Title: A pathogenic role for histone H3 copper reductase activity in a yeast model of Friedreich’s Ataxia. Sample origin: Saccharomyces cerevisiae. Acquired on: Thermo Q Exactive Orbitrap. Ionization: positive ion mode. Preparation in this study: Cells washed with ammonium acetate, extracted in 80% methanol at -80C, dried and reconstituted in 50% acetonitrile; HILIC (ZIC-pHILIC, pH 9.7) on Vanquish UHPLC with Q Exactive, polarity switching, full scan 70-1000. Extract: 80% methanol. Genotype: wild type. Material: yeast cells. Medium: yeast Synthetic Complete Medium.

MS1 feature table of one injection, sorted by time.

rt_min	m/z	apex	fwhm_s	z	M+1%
9.90	538.1268	1.9e5	15	-	-
9.90	86.0606	1.5e5	24	-	-
9.90	348.1400	1.1e5	24	-	-
9.90	202.1241	9.5e4	12	-	-
9.90	468.0051	8.4e4	15	-	-
9.90	207.1590	8.3e4	141	-	-
9.90	174.0873	6.2e4	94	-	-
9.90	172.1524	5.1e4	141	-	-
9.90	188.1282	4.7e4	115	-	-
9.90	265.1474	3.9e4	18	-	-
9.90	391.2837	3.7e4	118	-	-
9.95	409.1383	5.7e5	15	-	-
9.95	427.0947	3.2e5	15	-	-
9.95	437.1333	2.2e5	18	-	-
9.95	152.0565	2.0e5	18	-	-
9.95	665.0388	1.8e5	27	-	-
9.95	84.0450	1.6e5	28	-	-
9.95	389.0951	1.2e5	15	-	-
9.95	258.1687	8.4e4	37	-	-
9.95	156.0569	5.9e4	21	-	-
9.95	252.0935	5.8e4	27	-	-
9.95	156.0657	4.5e4	70	-	-
10.00	177.0505	7.2e5	15	-	-
10.00	327.5962	6.5e5	15	2	30
10.00	274.0139	4.6e5	21	-	-
10.00	452.1981	4.0e5	12	1	21
10.00	624.0946	3.1e5	12	-	-
10.00	433.2035	2.0e5	12	-	-
10.00	212.0628	1.6e5	15	-	-
10.00	212.1257	1.1e5	31	-	-
10.00	654.1850	8.4e4	12	-	-
10.00	260.1477	7.2e4	15	-	-
10.00	245.1426	7.1e4	21	-	-
10.00	405.1974	6.1e4	15	-	-
10.00	149.0822	5.5e4	56	-	-
10.00	156.5925	5.2e4	62	-	-
10.00	217.1060	4.6e4	15	-	-
10.00	302.0629	4.1e4	12	-	-
10.00	215.1025	3.5e4	112	-	-
10.05	521.0663	1.2e6	12	1	13
10.05	375.1141	9.5e5	15	1	15
10.05	276.1551	7.9e5	15	1	12
10.05	744.0821	5.7e5	15	1	25
10.05	127.0391	4.8e5	18	-	-
10.05	568.1204	4.2e5	15	1	17
10.05	207.0053	3.9e5	15	-	-
10.05	408.0896	3.8e5	18	-	-
10.05	372.5444	3.2e5	12	-	-
10.05	283.0185	2.5e5	18	-	-
10.05	260.0527	1.7e5	18	-	-
10.05	98.9847	1.7e5	12	-	-
10.05	299.0857	1.5e5	15	-	-
10.05	284.0529	1.2e5	15	-	-
10.05	394.0742	1.1e5	15	-	-
10.05	543.0482	1.1e5	12	-	-
10.05	380.0948	1.0e5	15	-	-
10.05	466.1662	1.0e5	12	-	-
10.05	136.0427	9.8e4	91	-	-
10.05	419.1875	8.5e4	24	-	-
10.05	391.1817	8.1e4	12	-	-
10.05	353.1550	7.9e4	21	-	-
10.05	109.0287	7.2e4	12	-	-
10.05	254.1608	7.2e4	21	-	-
10.05	148.0427	7.2e4	25	-	-
10.05	396.1068	6.2e4	12	-	-
10.05	266.0425	6.2e4	12	-	-
10.05	212.1336	5.8e4	21	-	-
10.05	559.1576	5.7e4	40	-	-
10.05	350.1203	5.6e4	62	-	-
10.05	148.0554	5.2e4	37	-	-
10.05	291.1548	5.2e4	15	-	-
10.05	172.0967	3.9e4	127	-	-
10.05	147.1235	3.6e4	34	-	-
10.05	117.1388	2.6e4	31	-	-
10.10	323.0903	2.1e5	15	-	-
10.10	472.1245	1.2e5	15	-	-
10.10	265.0487	7.3e4	21	-	-
10.10	290.6939	6.3e4	12	-	-
10.10	391.1454	4.9e4	37	-	-
10.10	232.1654	4.5e4	12	-	-
10.10	177.1063	3.5e4	37	-	-
10.15	281.1064	6.0e5	34	1	12
10.15	395.1227	4.1e5	15	-	-
10.15	188.1757	3.2e5	61	-	-
10.15	457.1382	3.1e5	15	1	23
10.15	603.1526	3.1e5	12	-	-
10.15	209.6240	2.7e5	18	2	21
10.15	212.1377	1.3e5	18	-	-
10.15	156.0698	1.0e5	48	-	-
10.15	349.1342	9.4e4	15	-	-
10.15	308.1054	9.3e4	28	-	-
10.15	566.0775	7.8e4	15	-	-
10.15	487.1109	6.4e4	12	-	-
10.15	140.1433	4.8e4	37	-	-
10.15	156.1022	4.8e4	55	-	-
10.15	474.1827	4.5e4	27	-	-
10.15	205.0862	3.4e4	87	-	-
10.15	133.0794	3.1e4	28	-	-
10.20	343.1230	6.9e5	15	-	-
10.20	164.1281	3.5e5	19	-	-
10.20	427.1645	3.0e5	28	1	20
10.20	490.1761	2.9e5	12	-	-
10.20	374.1554	2.2e5	16	-	-
10.20	481.1053	2.1e5	16	-	-
10.20	163.0599	1.9e5	15	-	-
10.20	650.2063	1.1e5	12	-	-
10.20	462.1813	9.8e4	12	-	-
10.20	183.5922	9.2e4	12	-	-
10.20	156.0979	8.7e4	55	-	-
10.20	226.1109	8.7e4	19	-	-
10.20	351.1867	8.6e4	19	-	-
10.20	110.0603	8.3e4	34	-	-
10.20	476.1610	8.1e4	12	-	-
10.20	201.1596	8.0e4	40	-	-
10.20	664.0542	6.6e4	12	-	-
10.20	267.1551	6.4e4	15	-	-
10.20	192.1363	6.3e4	22	-	-
10.20	338.1010	5.6e4	12	-	-
10.20	156.0499	5.5e4	37	-	-
10.20	344.1667	5.5e4	12	-	-
10.20	316.1609	5.2e4	22	-	-
10.25	365.1050	4.6e5	16	-	-
10.25	187.0002	4.1e5	16	-	-
10.25	223.6270	3.0e5	19	2	21
10.25	368.2571	1.9e5	34	-	-
10.25	204.0269	1.9e5	19	-	-
10.25	509.1542	1.5e5	16	-	-
10.25	396.1394	1.5e5	16	-	-
10.25	152.0917	1.4e5	19	-	-
10.25	333.0576	1.2e5	22	-	-
10.25	382.0292	5.4e4	13	-	-
10.25	351.0681	5.3e4	19	-	-
10.25	112.0507	5.2e4	19	-	-
10.25	195.0765	4.1e4	115	-	-
10.25	158.1668	3.9e4	25	-	-
10.25	163.0793	3.4e4	38	-	-
10.30	216.6317	4.2e5	22	2	16
10.30	360.1398	3.2e5	10	-	-
10.30	212.1052	2.1e5	53	-	-
10.30	146.9802	1.6e5	147	-	-
10.30	422.1054	1.1e5	16	-	-
10.30	202.6288	9.6e4	13	-	-
10.30	90.0918	7.7e4	144	-	-
10.30	186.1236	7.7e4	141	-	-
10.30	426.0067	7.5e4	16	-	-
10.30	157.0970	6.0e4	141	-	-
10.30	177.1233	4.8e4	13	-	-
10.36	477.1394	6.9e5	16	1	17
10.36	645.1306	6.2e5	16	1	26
10.36	519.1785	5.5e5	55	1	20
10.36	323.0687	3.4e5	13	-	-
10.36	347.1016	2.3e5	16	-	-
10.36	330.0726	2.1e5	22	-	-
10.36	290.0977	1.4e5	22	-	-
10.36	229.1477	1.2e5	25	-	-
10.36	303.7524	6.4e4	55	-	-
10.36	389.1314	4.1e4	40	-	-
10.36	432.2555	3.9e4	16	-	-
10.36	222.6317	3.5e4	13	-	-
10.41	144.9821	3.3e5	156	-	-
10.41	340.0802	3.0e5	13	-	-
10.41	230.6348	2.6e5	19	-	-
10.41	234.0769	2.3e5	28	-	-
10.41	315.1581	2.1e5	31	-	-
10.41	359.1477	1.8e5	52	-	-
10.41	156.0701	1.4e5	34	-	-
10.41	372.6087	1.4e5	16	-	-
10.41	537.0987	1.3e5	16	-	-
10.41	84.0448	1.2e5	22	-	-
10.41	346.1239	1.1e5	13	-	-
10.41	212.1258	1.0e5	25	-	-
10.41	95.0608	7.9e4	136	-	-
10.41	265.1542	7.8e4	16	-	-
10.41	358.1638	7.0e4	55	-	-
10.41	148.0125	3.9e4	93	-	-
10.41	233.1016	2.9e4	41	-	-
10.41	370.2336	2.7e4	41	-	-
10.47	188.1156	4.4e5	12	2	13
10.47	142.0975	3.3e5	64	-	-
10.47	218.1498	2.5e5	19	-	-
10.47	400.2437	2.1e5	144	1	31
10.47	212.0115	1.9e5	50	-	-
10.47	375.2232	1.4e5	16	-	-
10.47	746.0973	1.2e5	12	-	-
10.47	156.0237	1.1e5	35	-	-
10.47	212.1088	9.2e4	62	-	-
10.47	342.6017	7.5e4	12	-	-
10.47	307.9446	5.2e4	71	-	-
10.47	331.1528	4.7e4	55	-	-
10.47	462.1570	4.6e4	31	-	-
10.47	841.8676	4.4e4	22	-	-
10.47	364.1346	3.8e4	19	-	-
10.47	92.0710	3.4e4	97	-	-
10.47	147.0837	2.8e4	56	-	-
10.52	198.2091	1.4e6	74	2	30
10.52	446.1990	5.3e5	16	1	18
10.52	418.1927	4.5e5	13	-	-
10.52	635.1416	2.9e5	16	-	-
10.52	157.0738	2.4e5	64	-	-
10.52	212.1763	1.6e5	59	-	-
10.52	440.1159	1.6e5	13	-	-
10.52	367.1644	1.3e5	22	-	-
10.52	190.1569	1.1e5	16	-	-
10.52	130.0863	1.1e5	19	-	-
10.52	251.1605	9.5e4	35	-	-
10.52	415.7270	9.2e4	19	2	45
10.52	382.2000	6.8e4	40	-	-
10.52	167.0926	5.9e4	138	-	-
10.52	274.0854	5.9e4	22	-	-
10.52	423.0891	5.3e4	31	-	-
10.52	249.1557	4.1e4	19	-	-
10.52	244.1587	2.9e4	19	-	-
10.52	409.1658	2.8e4	32	-	-
10.57	385.1334	8.4e5	16	2	37
10.57	110.0716	8.3e5	70	1	5
10.57	150.0582	2.4e5	56	-	-
10.57	194.1175	1.4e5	150	-	-
10.57	175.1189	1.0e5	19	-	-
10.57	156.0563	9.7e4	15	-	-
10.57	201.6447	9.1e4	22	-	-
10.57	669.0787	7.5e4	15	-	-
10.57	222.6557	7.0e4	68	-	-
10.57	308.2335	6.9e4	25	-	-
10.57	147.1127	6.6e4	22	-	-
10.57	308.1548	6.2e4	56	-	-
10.57	212.1158	6.1e4	102	-	-
10.57	332.9916	5.8e4	37	-	-
10.57	160.0967	5.6e4	121	-	-
10.57	671.0746	4.4e4	12	-	-
10.57	189.1789	4.2e4	43	-	-
10.57	250.0507	3.8e4	19	-	-
10.57	143.0814	3.7e4	88	-	-
10.57	256.2746	3.0e4	32	-	-
10.62	308.0825	9.0e5	12	2	24
10.62	259.0923	5.0e5	12	-	-
10.62	712.2381	3.8e5	16	1	35
10.62	174.1237	1.9e5	15	-	-
10.62	613.1064	1.6e5	12	-	-
10.62	205.1804	1.6e5	66	2	34
10.62	383.2170	1.5e5	142	-	-
10.62	84.0450	1.2e5	34	-	-
10.62	223.6033	1.0e5	15	-	-
10.62	432.2374	1.0e5	141	-	-
10.62	484.1162	1.0e5	15	-	-
10.62	371.1301	9.4e4	15	-	-
10.62	156.0264	7.7e4	32	-	-
10.62	304.6975	6.3e4	19	-	-
10.62	105.0743	5.4e4	71	-	-
10.62	245.1338	5.3e4	16	-	-
10.62	264.9990	5.1e4	31	-	-
10.62	377.1301	4.3e4	15	-	-
10.62	251.1665	4.0e4	32	-	-
10.62	335.0633	4.0e4	35	-	-
10.62	256.0927	3.9e4	62	-	-
10.62	125.0710	3.9e4	135	-	-
10.62	199.1076	3.6e4	100	-	-
10.62	379.1275	3.2e4	12	-	-
10.62	388.1278	3.0e4	65	-	-
10.62	164.0916	2.9e4	82	-	-
10.67	342.6197	9.0e5	16	2	32
10.67	357.6203	5.5e5	16	2	26
10.67	264.0535	3.3e5	13	-	-
10.67	684.2320	3.1e5	13	1	31
10.67	509.1544	1.0e5	13	-	-
10.67	173.0921	7.7e4	25	-	-
10.67	228.1230	6.3e4	138	-	-
10.67	343.6177	6.0e4	13	-	-
10.67	376.3417	6.0e4	31	-	-
10.67	411.2401	5.6e4	31	-	-
10.67	308.0158	5.2e4	16	-	-
10.67	348.3103	4.5e4	25	-	-
10.67	215.6479	3.6e4	49	-	-
10.67	229.1541	2.2e4	28	-	-
10.72	263.0871	7.8e5	16	1	10
10.72	654.1046	6.4e5	13	-	-
10.72	328.1119	5.8e5	13	2	25
10.72	212.0907	4.9e5	37	-	-
10.72	279.5692	4.7e5	13	-	-
10.72	278.0868	2.3e5	13	-	-
10.72	212.0523	1.5e5	19	-	-
10.72	314.1088	9.7e4	12	-	-
10.72	364.6440	7.8e4	19	3	70
10.72	138.0548	3.5e4	31	-	-
10.72	332.5617	3.3e4	22	-	-
10.78	248.0215	1.3e6	12	-	-
10.78	346.0578	4.3e5	9	-	-
10.78	230.9950	4.1e5	12	-	-
10.78	388.1093	1.6e5	12	-	-
10.78	70.0657	1.1e5	9	-	-
10.78	245.0767	7.8e4	12	-	-
10.78	290.6503	3.9e4	16	-	-
10.78	522.2023	2.9e4	12	-	-
10.83	277.0316	5.5e5	16	-	-
10.83	194.1386	5.4e5	19	1	9
10.83	177.0869	5.2e5	16	-	-
10.83	294.0580	4.7e5	16	1	7
10.83	259.0211	3.9e5	12	-	-
10.83	249.0714	2.7e5	12	-	-
10.83	133.0800	2.0e5	18	-	-
10.83	265.1865	1.8e5	16	-	-
10.83	559.0886	1.8e5	12	-	-
10.83	133.1153	9.1e4	18	-	-
10.83	133.1172	8.9e4	15	-	-
10.83	409.1213	8.9e4	12	-	-
10.83	621.9384	8.3e4	12	-	-
10.83	133.0756	8.0e4	12	-	-
10.83	145.0971	6.7e4	28	-	-
10.83	116.0569	6.2e4	22	-	-
10.83	133.0888	4.4e4	16	-	-
10.83	244.0234	3.1e4	12	-	-
10.88	136.0617	8.1e5	37	-	-
10.88	363.1538	5.7e5	16	1	13
10.88	484.9749	3.9e5	15	1	11
10.88	617.0649	3.0e5	15	-	-
10.88	250.0615	2.7e5	16	-	-
10.88	134.0942	2.4e5	18	-	-
10.88	499.1156	2.2e5	15	-	-
10.88	523.9710	1.4e5	15	-	-
10.88	547.9711	1.3e5	15	-	-
10.88	506.9435	1.0e5	15	-	-
10.88	249.1631	8.8e4	25	2	34
10.88	297.6579	4.1e4	12	-	-
10.88	117.0682	3.4e4	22	-	-
10.88	541.9813	2.8e4	12	-	-
10.93	444.0309	1.2e6	18	1	11
10.93	344.1844	5.4e5	15	1	13
10.93	133.0557	2.1e5	22	-	-
10.93	390.0789	1.5e5	15	-	-
10.93	576.1208	1.2e5	12	-	-
10.93	439.1552	9.9e4	12	-	-
10.93	113.1075	7.8e4	37	-	-
10.93	534.1381	7.6e4	15	-	-
10.93	116.0370	7.2e4	18	-	-
10.93	265.1262	5.7e4	41	-	-
10.93	133.0863	5.7e4	15	-	-
10.93	253.0463	5.3e4	16	-	-
10.93	259.0743	4.9e4	28	-	-
10.93	133.1058	4.8e4	28	-	-
10.93	538.1475	4.4e4	16	-	-
10.93	152.0562	3.5e4	25	-	-
10.93	353.2063	2.6e4	59	-	-
10.93	433.2409	2.6e4	44	-	-
10.93	99.0557	2.4e4	50	-	-
10.98	133.1369	7.8e4	25	-	-
10.98	440.1802	7.6e4	22	-	-
10.98	155.0789	6.9e4	22	-	-
10.98	231.1448	4.1e4	34	-	-
10.98	265.0603	2.9e4	56	-	-
10.98	180.0867	2.0e4	47	-	-
10.98	126.0551	1.9e4	28	-	-
11.03	213.0943	1.8e5	107	-	-
11.03	139.0178	1.2e5	47	-	-
11.03	123.0405	1.2e5	41	-	-
11.03	84.0442	9.2e4	16	-	-
11.03	212.0736	8.9e4	28	-	-
11.03	257.1528	6.4e4	16	-	-
11.03	148.0132	4.4e4	50	-	-
11.03	321.0744	4.1e4	12	-	-
11.03	670.1798	3.4e4	13	-	-
11.03	202.1071	2.5e4	50	-	-
11.03	117.1388	2.3e4	50	-	-
11.03	149.0574	2.0e4	31	-	-
11.03	185.0921	2.0e4	35	-	-
11.08	104.0709	1.2e6	44	-	-
11.08	297.0564	9.1e5	16	1	17
11.08	256.0299	5.2e5	16	1	13
11.08	274.0403	2.7e5	16	-	-
11.08	193.0342	2.2e5	12	-	-
11.08	212.1055	2.1e5	47	-	-
11.08	230.9901	2.1e5	12	-	-
11.08	407.0299	1.9e5	12	-	-
11.08	365.0486	1.8e5	12	-	-
11.08	164.0667	1.2e5	44	-	-
11.08	308.0718	8.5e4	47	-	-
11.08	147.0287	7.0e4	16	-	-
11.08	296.0973	5.7e4	13	-	-
11.08	212.1115	5.6e4	41	-	-
11.08	148.0543	5.4e4	28	-	-
11.08	238.0919	4.5e4	12	-	-
11.08	141.0508	4.5e4	44	-	-
11.08	312.0924	4.2e4	13	-	-
11.08	106.0865	4.1e4	103	-	-
11.08	148.0653	3.9e4	25	-	-
11.08	190.1315	3.6e4	12	-	-
11.08	365.2063	3.4e4	97	-	-
11.08	193.1334	3.3e4	53	-	-
11.08	97.9917	3.2e4	47	-	-
11.08	180.0443	3.1e4	41	-	-
11.08	332.9910	2.9e4	22	-	-
11.08	147.0703	2.7e4	47	-	-
11.08	88.0398	2.2e4	38	-	-
11.08	327.0078	2.1e4	50	-	-
11.08	97.0400	2.0e4	47	-	-
11.08	111.0919	1.7e4	22	-	-
11.14	194.0845	4.4e5	142	-	-
11.14	212.0866	2.8e5	109	-	-
11.14	132.1131	2.8e5	19	-	-
11.14	148.0796	2.5e5	62	-	-
11.14	341.0027	2.1e5	22	-	-
11.14	239.1388	2.1e5	153	1	14
